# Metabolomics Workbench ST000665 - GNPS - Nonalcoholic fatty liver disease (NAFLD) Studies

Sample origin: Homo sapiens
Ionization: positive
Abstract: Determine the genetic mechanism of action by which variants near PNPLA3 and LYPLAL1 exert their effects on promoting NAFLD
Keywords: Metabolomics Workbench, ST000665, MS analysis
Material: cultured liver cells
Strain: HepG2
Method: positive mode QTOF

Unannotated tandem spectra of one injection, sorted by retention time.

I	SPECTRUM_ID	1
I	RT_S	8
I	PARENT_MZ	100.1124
53.0387 3
55.0543 100
83.0829 73
END

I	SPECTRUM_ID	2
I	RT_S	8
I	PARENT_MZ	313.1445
65.0396 4
91.0549 81
118.0889 15
119.0895 14
149.0237 100
193.0133 3
205.0856 28
211.1230 3
222.1156 3
239.0682 8
271.9411 12
295.2275 9
296.1500 4
313.1413 45
END

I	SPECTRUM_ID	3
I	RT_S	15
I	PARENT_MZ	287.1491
59.0596 28
69.0306 15
100.0724 25
106.9610 33
113.0535 100
116.9608 18
141.9362 23
166.9807 49
167.0099 17
184.1596 24
227.0318 20
252.1929 33
270.2028 52
270.2375 26
END

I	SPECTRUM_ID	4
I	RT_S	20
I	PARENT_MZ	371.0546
116.9674 38
129.0527 37
131.0829 12
133.1000 10
189.0294 10
195.0343 98
268.2625 100
300.1637 12
311.0122 13
353.0202 10
353.1443 24
353.2244 10
354.1285 27
354.2056 20
END

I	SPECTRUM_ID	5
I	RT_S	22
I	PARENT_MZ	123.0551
50.0149 3
51.0236 6
52.0194 4
52.0302 2
53.0390 18
78.0306 44
79.0400 3
80.0469 100
96.0402 6
106.0241 7
END

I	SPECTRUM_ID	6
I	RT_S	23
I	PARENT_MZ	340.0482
112.8945 13
114.8939 6
160.0349 6
176.0084 59
176.0650 100
192.0383 6
208.0104 6
245.9462 5
254.8533 4
258.0048 6
258.0438 5
258.0674 7
258.0951 5
303.9101 8
END

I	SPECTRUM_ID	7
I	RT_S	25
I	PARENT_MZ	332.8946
136.9402 100
234.9170 61
332.8926 14
END

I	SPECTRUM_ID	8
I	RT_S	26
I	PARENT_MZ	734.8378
218.9445 20
234.9192 20
276.8989 19
292.8736 68
300.9431 19
316.9193 22
398.9257 14
456.8808 41
472.8532 34
554.8513 57
570.8380 28
636.8522 30
652.8358 16
734.8376 100
END

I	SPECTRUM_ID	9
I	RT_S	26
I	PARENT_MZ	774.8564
136.9398 22
218.9432 28
234.9157 29
300.9459 23
316.9195 92
332.8939 19
398.9203 30
414.8940 23
480.9277 32
496.8967 66
578.9041 61
594.8748 70
676.8745 35
774.8561 100
END

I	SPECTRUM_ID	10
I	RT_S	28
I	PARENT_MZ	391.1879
112.8966 11
136.9402 2
149.0243 3
291.0753 2
292.8755 14
293.0710 2
293.0900 6
302.2198 2
309.0860 3
309.1267 2
320.2314 6
338.2469 2
373.2019 2
391.1839 100
END

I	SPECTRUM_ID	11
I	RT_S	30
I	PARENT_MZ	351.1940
128.0580 2
186.9886 4
207.0964 2
269.0404 2
269.1324 6
291.0609 2
291.0833 4
298.2548 4
315.1939 10
315.2416 3
333.1708 1
333.2126 5
333.2336 5
351.1962 100
END

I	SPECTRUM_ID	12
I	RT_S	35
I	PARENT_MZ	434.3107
59.0634 7
107.0859 3
119.0859 40
120.0891 26
121.0928 6
135.0806 16
136.0834 11
137.0874 3
282.1424 4
283.1445 6
399.2050 2
416.2165 4
417.2167 100
434.3099 53
END
